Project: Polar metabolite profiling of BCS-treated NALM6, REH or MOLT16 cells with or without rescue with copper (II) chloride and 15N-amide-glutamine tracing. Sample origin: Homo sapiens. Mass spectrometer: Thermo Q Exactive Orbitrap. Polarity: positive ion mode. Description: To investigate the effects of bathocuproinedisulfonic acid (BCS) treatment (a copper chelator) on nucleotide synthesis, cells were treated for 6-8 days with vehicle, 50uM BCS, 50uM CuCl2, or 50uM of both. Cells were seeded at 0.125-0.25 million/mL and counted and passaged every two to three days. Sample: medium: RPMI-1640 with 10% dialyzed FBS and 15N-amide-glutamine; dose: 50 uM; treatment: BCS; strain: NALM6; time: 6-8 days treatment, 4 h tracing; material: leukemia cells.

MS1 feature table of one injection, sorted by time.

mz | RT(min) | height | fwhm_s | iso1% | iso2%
259.129 | 3.55 | 2.8e5 | 10 | - | -
203.103 | 3.55 | 2.8e5 | 47 | - | -
180.113 | 3.55 | 2.7e5 | 12 | - | -
156.113 | 3.55 | 2.6e5 | 10 | - | -
229.119 | 3.55 | 2.5e5 | 10 | - | -
116.082 | 3.55 | 2.4e5 | 12 | - | -
123.092 | 3.55 | 2.3e5 | 119 | - | -
245.114 | 3.55 | 2.3e5 | 15 | - | -
162.103 | 3.55 | 2.2e5 | 18 | - | -
124.039 | 3.55 | 2.1e5 | 45 | - | -
168.077 | 3.55 | 2.1e5 | 13 | - | -
236.114 | 3.55 | 2.0e5 | 9 | - | -
223.119 | 3.55 | 2.0e5 | 12 | - | -
177.077 | 3.55 | 2.0e5 | 16 | - | -
158.093 | 3.55 | 2.0e5 | 16 | - | -
124.051 | 3.55 | 1.9e5 | 19 | - | -
141.102 | 3.55 | 1.9e5 | 12 | - | -
118.123 | 3.55 | 1.9e5 | 19 | - | -
217.108 | 3.55 | 1.8e5 | 18 | - | -
214.109 | 3.55 | 1.8e5 | 21 | - | -
115.039 | 3.55 | 1.6e5 | 22 | - | -
129.066 | 3.55 | 1.4e5 | 50 | - | -
330.098 | 3.55 | 9.3e4 | 7 | - | -
150.103 | 3.57 | 6.9e5 | 9 | - | -
269.046 | 3.57 | 4.7e5 | 13 | - | -
174.076 | 3.57 | 4.5e5 | 20 | - | -
470.068 | 3.57 | 2.4e5 | 10 | - | -
111.055 | 3.57 | 2.2e5 | 74 | - | -
502.041 | 3.57 | 1.8e5 | 23 | - | -
228.124 | 3.57 | 1.3e5 | 26 | - | -
153.066 | 3.57 | 1.3e5 | 84 | - | -
534.014 | 3.57 | 9.0e4 | 12 | - | -
157.030 | 3.57 | 7.9e4 | 9 | - | -
474.009 | 3.60 | 8.3e5 | 39 | 16 | -
235.007 | 3.60 | 3.8e5 | 19 | - | -
881.872 | 3.60 | 2.2e5 | 20 | - | -
164.056 | 3.60 | 2.2e5 | 18 | - | -
572.008 | 3.60 | 1.4e5 | 15 | - | -
182.066 | 3.60 | 1.4e5 | 22 | - | -
667.009 | 3.60 | 1.1e5 | 16 | - | -
113.023 | 3.60 | 1.1e5 | 15 | - | -
75.055 | 3.60 | 1.0e5 | 12 | - | -
157.061 | 3.60 | 9.2e4 | 23 | - | -
169.097 | 3.60 | 9.0e4 | 15 | - | -
97.102 | 3.60 | 8.9e4 | 19 | - | -
506.256 | 3.60 | 8.6e4 | 74 | - | -
150.055 | 3.62 | 2.4e5 | 18 | - | -
199.027 | 3.62 | 1.1e5 | 16 | - | -
483.908 | 3.62 | 9.7e4 | 29 | - | -
208.170 | 3.62 | 9.4e4 | 64 | - | -
199.984 | 3.65 | 5.0e5 | 32 | - | -
468.902 | 3.65 | 4.7e5 | 25 | 21 | -
159.077 | 3.65 | 2.3e5 | 66 | - | -
523.956 | 3.65 | 2.1e5 | 28 | - | -
214.071 | 3.65 | 1.9e5 | 34 | - | -
877.913 | 3.65 | 1.2e5 | 20 | - | -
681.478 | 3.65 | 8.7e4 | 82 | - | -
186.076 | 3.67 | 4.9e5 | 19 | - | -
461.358 | 3.67 | 1.9e5 | 108 | - | -
127.050 | 3.67 | 1.1e5 | 20 | - | -
382.981 | 3.67 | 1.0e5 | 12 | - | -
793.588 | 3.67 | 9.5e4 | 16 | - | -
722.506 | 3.67 | 7.2e4 | 26 | - | -
369.002 | 3.69 | 3.9e5 | 32 | - | -
215.102 | 3.69 | 2.5e5 | 57 | - | -
144.066 | 3.69 | 2.1e5 | 31 | - | -
262.091 | 3.69 | 1.3e5 | 29 | - | -
772.615 | 3.69 | 9.0e4 | 25 | - | -
846.898 | 3.72 | 6.2e5 | 16 | 38 | 27
453.932 | 3.72 | 1.5e5 | 29 | - | -
814.683 | 3.72 | 8.9e4 | 23 | - | -
350.991 | 3.72 | 8.3e4 | 7 | - | -
213.099 | 3.74 | 1.9e5 | 144 | - | -
150.076 | 3.74 | 1.7e5 | 26 | - | -
480.948 | 3.74 | 1.3e5 | 60 | - | -
450.973 | 3.74 | 9.5e4 | 13 | - | -
160.061 | 3.74 | 8.2e4 | 10 | - | -
157.170 | 3.77 | 9.7e4 | 54 | - | -
448.232 | 3.77 | 6.8e4 | 25 | - | -
156.066 | 3.79 | 2.0e5 | 111 | - | -
337.101 | 3.79 | 9.8e4 | 25 | - | -
446.230 | 3.79 | 8.6e4 | 32 | - | -
445.952 | 3.82 | 5.2e5 | 54 | - | -
449.968 | 3.82 | 3.9e5 | 73 | - | -
396.960 | 3.82 | 2.4e5 | 67 | - | -
445.935 | 3.82 | 2.3e5 | 51 | - | -
487.005 | 3.82 | 2.1e5 | 48 | - | -
270.315 | 3.82 | 1.5e5 | 65 | - | -
428.949 | 3.82 | 1.3e5 | 45 | - | -
111.493 | 3.82 | 1.3e5 | 77 | - | -
537.193 | 3.82 | 1.1e5 | 136 | - | -
835.602 | 3.82 | 8.8e4 | 22 | - | -
267.083 | 3.82 | 7.1e4 | 35 | - | -
202.181 | 3.82 | 7.1e4 | 26 | - | -
181.090 | 3.84 | 7.8e5 | 38 | - | -
445.945 | 3.84 | 5.7e5 | 71 | - | -
213.087 | 3.84 | 2.8e5 | 42 | - | -
214.109 | 3.84 | 2.3e5 | 9 | - | -
412.935 | 3.84 | 2.1e5 | 57 | - | -
324.016 | 3.84 | 1.7e5 | 20 | - | -
